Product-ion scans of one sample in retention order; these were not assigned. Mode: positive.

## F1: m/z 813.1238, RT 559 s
(117.093, 106); (173.153, 231); (283.266, 112); (365.136, 871); (366.137, 160); (809.612, 836); (810.114, 1000); (810.615, 475)
(811.119, 261); (811.621, 142)

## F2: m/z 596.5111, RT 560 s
(167.105, 152); (183.101, 213); (195.101, 329); (213.112, 142); (259.168, 154); (275.166, 142); (277.180, 319); (295.190, 1000)
(296.192, 263); (411.379, 142)

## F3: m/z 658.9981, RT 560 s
(115.112, 474); (173.152, 1000); (233.174, 295); (298.739, 295); (301.225, 321); (309.278, 346); (330.238, 385); (656.003, 479)
(656.497, 581); (657.467, 308)

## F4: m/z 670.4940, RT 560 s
(115.111, 48); (117.091, 32); (173.154, 80); (231.195, 27); (658.473, 35); (666.988, 907); (667.490, 1000); (667.992, 478)
(668.493, 157); (668.991, 64)

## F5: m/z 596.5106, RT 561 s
(125.098, 133); (145.096, 115); (195.103, 152); (213.112, 147); (277.181, 482); (295.191, 1000); (296.188, 147); (411.362, 602)
(412.365, 285); (594.519, 120)

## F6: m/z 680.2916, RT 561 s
(117.090, 44); (255.235, 90); (283.266, 92); (337.104, 609); (338.111, 112); (365.137, 1000); (366.141, 229); (663.458, 65)
(677.953, 47); (678.593, 118)

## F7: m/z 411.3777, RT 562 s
(95.085, 195); (105.030, 195); (107.087, 242); (107.968, 195); (146.069, 211); (149.135, 188); (202.177, 211); (286.259, 258)
(347.111, 219); (409.386, 1000)

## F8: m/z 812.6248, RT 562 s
(115.112, 118); (173.154, 214); (231.193, 83); (283.264, 62); (284.266, 79); (801.099, 83); (809.612, 1000); (810.118, 874)
(810.621, 638); (811.118, 205)

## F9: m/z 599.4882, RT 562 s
(121.102, 62); (157.101, 54); (195.101, 62); (201.126, 52); (213.165, 55); (295.188, 201); (317.166, 98); (411.362, 1000)
(412.364, 329); (413.371, 85)

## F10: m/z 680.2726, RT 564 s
(240.168, 42); (256.238, 41); (309.281, 68); (337.103, 486); (338.107, 79); (365.135, 1000); (366.139, 229); (367.137, 44)
(663.449, 53); (678.542, 45)

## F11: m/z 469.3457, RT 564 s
(107.966, 733); (123.941, 833); (133.087, 800); (165.094, 1000); (191.068, 767); (197.986, 1000); (251.939, 700); (315.163, 700)
(329.167, 1000); (463.299, 767)

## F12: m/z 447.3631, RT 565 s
(121.028, 116); (141.165, 127); (149.022, 1000); (150.026, 124); (167.033, 211); (219.123, 69); (323.312, 81); (365.140, 127)
(383.178, 75); (444.338, 72)

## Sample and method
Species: Homo sapiens
Acquired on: maXis
Material: skin swab
Dataset: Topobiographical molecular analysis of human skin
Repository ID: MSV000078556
